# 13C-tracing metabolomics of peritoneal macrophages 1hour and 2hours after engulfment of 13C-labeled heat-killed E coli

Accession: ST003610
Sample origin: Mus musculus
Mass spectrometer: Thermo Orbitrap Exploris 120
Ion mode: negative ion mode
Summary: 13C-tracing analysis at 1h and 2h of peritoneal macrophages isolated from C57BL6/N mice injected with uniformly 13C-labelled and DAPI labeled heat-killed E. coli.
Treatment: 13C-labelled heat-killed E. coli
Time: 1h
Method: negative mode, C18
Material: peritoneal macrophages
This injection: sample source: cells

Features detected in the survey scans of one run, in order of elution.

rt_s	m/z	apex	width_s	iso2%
218	367.246	2.4e5	6	-
218	278.055	1.7e5	32	-
218	108.902	1.5e5	34	-
218	511.334	1.5e5	5	-
218	526.377	1.4e5	20	-
218	503.209	1.3e5	16	-
218	97.328	1.2e5	6	-
218	134.891	1.1e5	7	-
218	650.521	1.1e5	4	-
218	791.403	9.2e4	5	-
218	630.371	8.7e4	2	-
218	509.342	2.0e5	5	-
218	682.591	8.3e4	2	-
218	369.269	3.6e5	5	-
218	518.281	9.3e4	4	-
218	419.169	8.4e4	2	-
219	155.866	8.0e5	38	-
219	114.949	1.5e5	11	-
219	418.344	9.3e4	4	-
219	700.486	8.4e4	2	-
219	420.154	1.9e5	5	-
219	538.396	9.2e4	4	-
219	614.358	8.9e4	2	-
219	853.615	8.1e4	2	-
219	594.376	3.6e5	8	-
219	179.910	1.2e5	5	-
219	217.854	1.2e5	9	-
219	402.144	1.0e5	2	-
219	80.975	8.9e4	2	-
219	336.966	8.4e4	1	-
219	444.261	8.4e4	2	-
220	365.280	3.5e5	4	-
220	717.527	1.8e5	11	-
220	790.538	1.2e5	6	-
220	114.020	1.0e5	3	-
220	227.202	8.2e4	2	-
220	417.341	4.2e5	8	-
220	367.256	3.2e5	6	-
220	558.333	1.0e5	4	-
220	155.002	5.1e5	6	-
220	118.933	3.8e5	8	-
220	818.527	3.1e5	25	-
220	383.257	8.7e4	2	-
221	99.926	2.6e5	7	-
221	161.100	1.6e5	6	-
221	765.527	1.3e5	4	-
221	738.521	9.0e4	2	-
221	68.996	1.4e5	3	-
221	785.670	8.9e4	5	-
221	201.958	2.3e5	7	-
221	389.322	2.1e5	3	-
221	367.273	2.0e5	2	-
221	898.491	1.2e5	8	-
221	525.201	9.3e4	10	-
221	112.015	9.1e4	3	-
221	367.246	1.8e5	2	-
221	641.572	1.0e5	5	-
222	156.945	2.6e5	11	-
222	724.526	1.6e5	3	-
222	845.632	1.6e5	4	-
222	453.271	1.4e5	8	-
222	159.939	5.8e5	12	-
222	535.413	4.0e5	4	-
222	425.186	4.0e5	9	-
222	365.251	3.4e5	3	-
222	764.524	2.8e5	5	-
222	842.547	2.6e5	19	-
222	773.634	2.1e5	7	-
222	738.508	2.1e5	3	-
222	611.330	1.5e5	5	-
222	160.938	1.4e5	2	-
222	393.312	8.6e4	3	-
222	329.288	6.0e5	4	-
222	744.555	5.2e5	5	-
222	847.647	4.9e5	36	34
222	365.164	4.4e5	6	-
222	101.024	4.3e5	4	-
222	241.073	3.7e5	5	-
222	726.545	3.7e5	4	-
222	716.524	3.4e5	4	-
222	75.009	3.2e5	2	-
222	742.539	3.1e5	3	-
222	306.201	2.9e5	4	-
222	361.278	2.8e5	4	-
222	687.479	2.6e5	2	-
222	87.009	2.4e5	4	-
222	611.384	2.2e5	5	-
222	819.532	1.9e5	4	-
222	407.266	1.8e5	5	-
222	200.986	1.8e5	4	-
222	671.466	1.7e5	2	-
222	819.496	1.7e5	2	-
222	467.232	1.5e5	2	-
222	728.560	1.4e5	5	-
222	371.138	1.4e5	7	-
222	551.363	1.2e5	4	-
222	677.449	1.1e5	5	-
222	852.506	1.1e5	6	-
222	831.568	1.1e5	7	-
222	201.113	8.1e4	4	-
222	88.004	8.5e5	2	-
222	467.287	7.2e5	8	-
222	820.563	6.4e5	49	-
222	724.486	5.4e5	2	-
222	698.471	5.1e5	2	-
222	711.479	4.4e5	2	-
222	770.528	4.3e5	14	38
222	778.576	4.2e5	6	57
222	128.035	4.1e5	4	-
222	375.070	3.5e5	2	-
222	94.981	3.0e5	3	-
222	723.479	2.7e5	2	-
222	822.559	2.1e5	5	-
222	876.506	1.8e5	3	-
222	72.993	1.7e5	5	-
222	734.498	1.7e5	1	-
222	392.317	1.5e5	6	-
222	159.066	1.5e5	4	-
222	465.308	1.4e5	6	-
222	281.249	1.4e5	6	-
222	830.590	1.3e5	2	-
222	832.513	1.3e5	1	-
222	215.033	1.2e5	3	-
222	470.152	1.2e5	2	-
222	313.114	1.1e5	7	-
222	116.035	1.0e5	2	-
222	702.508	1.0e5	3	-
222	802.597	9.6e4	3	-
223	782.498	8.1e5	2	-
223	103.040	8.0e5	2	-
223	840.576	7.4e5	3	16
223	844.607	6.2e5	3	-
223	758.498	5.9e5	2	-
223	808.514	5.4e5	2	-
223	760.514	4.7e5	2	30
223	130.957	4.5e5	4	-
223	784.514	4.5e5	2	-
223	885.550	4.3e5	2	-
223	826.597	4.1e5	3	22
223	335.296	3.7e5	2	-
223	389.292	3.5e5	8	-
223	232.925	3.5e5	2	-
223	128.010	3.3e5	3	-
223	685.463	3.2e5	2	-
223	699.476	2.7e5	2	-
223	762.529	2.7e5	2	-
223	240.077	2.5e5	16	-
223	866.592	2.5e5	3	-
223	816.575	2.1e5	3	-
223	132.954	2.1e5	6	-
223	118.970	1.9e5	3	-
223	850.491	1.8e5	4	-
223	268.059	1.6e5	15	-
223	806.498	1.5e5	2	-
223	826.560	1.5e5	3	-
223	299.044	1.5e5	13	-
223	692.973	1.4e5	3	-
223	702.543	1.4e5	4	-
223	480.310	1.3e5	4	-
223	736.487	1.2e5	3	-
223	173.046	1.2e5	5	-
223	227.041	1.0e5	6	-
223	902.522	9.5e4	4	-
223	165.019	6.8e5	3	-
223	871.691	4.0e5	3	-
223	868.608	3.8e5	2	-
223	389.325	3.2e5	5	-
223	172.958	3.1e5	2	-
223	341.109	2.7e5	2	-
223	287.994	2.7e5	8	-
223	804.575	2.6e5	3	-
223	747.566	2.6e5	2	-
223	804.612	2.4e5	3	-
223	516.323	2.0e5	2	-
223	403.325	2.0e5	2	-
223	121.030	1.9e5	6	-
223	237.098	1.7e5	3	-
223	97.328	1.6e5	5	-
223	161.046	1.4e5	6	-
223	732.483	1.4e5	2	-
223	845.675	1.4e5	2	-
223	826.491	1.3e5	2	-
223	187.061	1.3e5	5	-
223	795.496	1.2e5	3	-
223	466.330	1.2e5	1	-
223	778.597	1.1e5	5	-
223	189.077	1.1e5	2	-
223	201.077	1.0e5	3	-
223	403.289	9.9e4	3	-
223	852.530	9.4e4	2	-
223	605.446	8.4e4	1	-
223	259.119	8.2e4	3	-
223	127.001	8.1e5	1	-
223	852.612	4.5e5	3	-
223	617.482	4.5e5	4	-
223	547.422	3.0e5	4	-
223	331.284	2.3e5	3	-
223	160.936	2.2e5	2	-
223	401.130	2.1e5	2	-
223	778.556	1.9e5	6	-
223	820.967	1.7e5	3	-
223	869.675	1.5e5	3	-
223	96.922	1.5e5	4	-
223	838.955	1.4e5	2	-
223	263.950	1.4e5	3	-
223	839.958	1.3e5	1	-
223	353.032	1.1e5	2	-
223	281.129	1.1e5	5	-
223	461.349	1.0e5	8	-
223	203.092	1.0e5	2	-
223	131.035	9.4e4	2	-
223	222.121	8.2e4	6	-
224	94.925	7.7e5	13	-
224	449.294	4.0e5	4	-
224	687.579	3.9e5	2	-
224	579.358	2.2e5	4	-
224	285.083	2.1e5	19	-
224	536.406	1.7e5	8	-
224	306.197	1.6e5	2	-
224	307.194	1.5e5	4	-
224	150.887	1.4e5	2	-
224	366.217	1.3e5	3	-
224	411.170	1.3e5	2	-
224	207.106	1.2e5	4	-
224	152.884	1.2e5	1	-
224	444.406	1.1e5	1	-
224	516.391	9.7e4	4	-
224	540.367	3.9e5	3	-
224	187.098	3.4e5	4	-
224	389.296	2.3e5	2	-
224	173.082	2.1e5	3	-
224	566.383	2.7e5	4	-
224	765.913	9.7e4	2	-
224	65.015	5.4e5	12	-
224	122.072	5.0e5	2	-
224	270.798	1.8e5	3	-
224	429.214	1.6e5	5	-
224	145.051	1.6e5	5	-
224	821.470	1.5e5	3	-
224	102.957	9.3e4	2	-
224	257.819	8.5e4	1	-
224	138.971	8.1e4	2	-
225	142.020	5.7e5	2	-
225	156.991	3.6e5	3	-
225	223.020	2.7e5	1	-
225	268.801	2.4e5	3	-
225	343.995	2.2e5	3	-
225	208.935	1.9e5	4	-
225	228.125	1.7e5	2	-
225	197.808	1.5e5	2	-
225	266.804	1.4e5	3	-
225	100.934	1.2e5	3	-
225	162.931	9.9e4	2	-
225	255.822	9.2e4	1	-
225	162.842	9.1e4	2	-
225	196.901	7.7e5	1	-
225	119.947	1.2e5	3	-
225	143.021	1.1e5	2	-
225	165.837	1.1e5	1	-
225	197.901	9.1e4	1	-
225	516.956	5.7e5	2	71
225	214.922	3.1e5	2	-
225	132.953	2.2e5	2	-
225	216.919	1.1e5	2	-
225	201.893	5.4e5	2	-
225	138.890	2.1e5	8	-
225	171.103	1.7e5	6	-
225	274.879	1.5e5	15	-
225	179.944	1.3e5	5	-
225	420.972	1.1e5	2	-
225	301.096	9.3e4	3	-
225	185.118	8.6e4	6	-
226	238.892	4.7e5	2	-
226	100.968	3.9e5	2	-
226	119.924	3.1e5	1	-
226	404.208	1.9e5	1	-
226	522.783	1.8e5	1	-
226	242.176	1.4e5	2	-
226	243.069	1.0e5	1	-
226	293.176	9.0e4	3	-
226	414.237	8.8e4	1	-
226	124.966	8.3e4	2	-
226	180.941	7.9e5	4	-
226	474.793	5.0e5	1	70
226	382.843	3.3e5	1	-
226	123.902	2.2e5	5	-
226	280.866	2.2e5	2	-
226	103.004	2.2e5	3	-
226	454.787	2.0e5	1	92
226	322.877	1.9e5	2	-
226	500.779	1.8e5	1	-
226	234.820	1.8e5	1	-
226	442.810	1.4e5	2	-
226	123.969	1.4e5	2	-
226	420.806	1.3e5	2	-
226	279.870	1.3e5	4	-
226	260.874	1.2e5	2	-
226	174.954	1.1e5	3	-
226	478.786	1.1e5	2	-
226	234.859	1.0e5	2	-
226	262.909	9.9e4	1	-
226	154.919	9.4e4	2	-
226	125.900	9.0e4	4	-
226	202.890	8.2e4	1	-
226	278.870	7.0e5	4	-
226	482.255	4.0e5	4	-
226	568.362	2.5e5	4	-
226	380.847	2.1e5	4	-
226	440.814	1.6e5	2	-
226	300.874	1.5e5	2	-
226	356.858	1.5e5	2	-
226	460.820	1.4e5	2	-
226	458.825	1.2e5	2	-
226	481.247	9.5e4	2	-
226	213.150	8.9e4	2	-
226	582.749	8.5e4	1	-
226	394.821	8.5e4	5	-
226	318.885	7.3e5	3	96
226	176.949	6.5e5	5	-
226	299.099	6.4e5	16	-
226	416.814	4.7e5	1	69
226	436.821	2.0e5	4	74
226	298.878	2.0e5	2	-
226	390.829	9.7e4	5	-
226	518.791	9.3e4	2	-
227	290.903	8.6e5	3	-
227	292.900	6.7e5	2	-
227	277.874	5.9e5	5	-
227	256.922	5.1e5	2	-
227	376.856	4.4e5	2	102
227	96.976	4.0e5	4	-
227	258.918	3.6e5	4	-
227	356.848	3.0e5	3	55
227	352.866	2.6e5	1	105
227	239.911	2.6e5	2	-
227	294.896	2.6e5	2	-
227	254.927	2.3e5	3	-
227	237.916	2.2e5	4	-
227	374.860	2.0e5	2	-
227	156.997	1.9e5	4	-
227	558.333	1.8e5	4	-
227	199.897	1.7e5	2	-
227	274.888	1.5e5	2	-
227	329.288	1.3e5	2	-
227	212.926	1.3e5	4	-
227	291.903	1.2e5	3	-
227	272.893	9.9e4	3	-
227	314.893	9.1e4	2	-
227	99.971	8.6e4	4	-
227	430.843	8.2e4	2	-
227	177.949	8.1e4	3	-
227	432.839	8.0e4	2	-
227	96.970	4.7e5	2	-
227	157.123	4.0e5	2	-
227	316.889	2.9e5	3	-
227	240.908	2.8e5	4	-
227	354.852	2.0e5	8	-
227	116.934	1.3e5	7	-
227	234.920	8.7e4	4	-
227	315.254	4.8e5	1	-
227	158.993	1.9e5	4	-
227	172.958	1.8e5	10	-
227	174.861	8.8e4	4	-
228	171.139	2.7e5	2	-
228	584.357	1.2e5	5	-
228	197.808	3.8e5	3	-
228	195.811	2.8e5	3	-
228	392.824	2.0e5	6	-
228	199.805	1.9e5	3	-
228	260.914	8.1e4	6	-
228	152.887	8.1e4	5	-
228	88.988	2.6e5	7	-
228	158.893	1.2e5	6	-
228	269.212	9.3e4	4	-
228	143.916	9.3e4	6	-
228	184.986	8.6e4	8	-
228	185.155	8.4e4	4	-
229	150.890	1.9e5	5	-
229	98.967	1.1e5	10	-
229	312.856	1.1e5	5	-
229	161.022	9.5e4	43	-
229	309.856	8.2e4	5	-
229	191.020	2.8e5	6	-
230	632.173	2.9e5	3	-
230	199.170	1.3e5	4	-
230	228.991	9.7e4	24	-
230	132.923	1.0e5	4	-
230	78.919	4.0e5	2	-
230	217.854	2.0e5	7	-
230	227.202	1.2e5	16	-
231	196.895	2.8e5	6	-
231	78.959	1.9e5	9	-
231	256.902	1.5e5	8	-
231	338.989	8.5e4	9	-
231	96.970	8.6e5	11	-
231	216.854	8.1e5	7	-
231	195.906	7.0e5	6	-
231	221.121	6.7e5	10	-
231	94.981	4.8e5	9	-
231	294.831	3.6e5	6	-
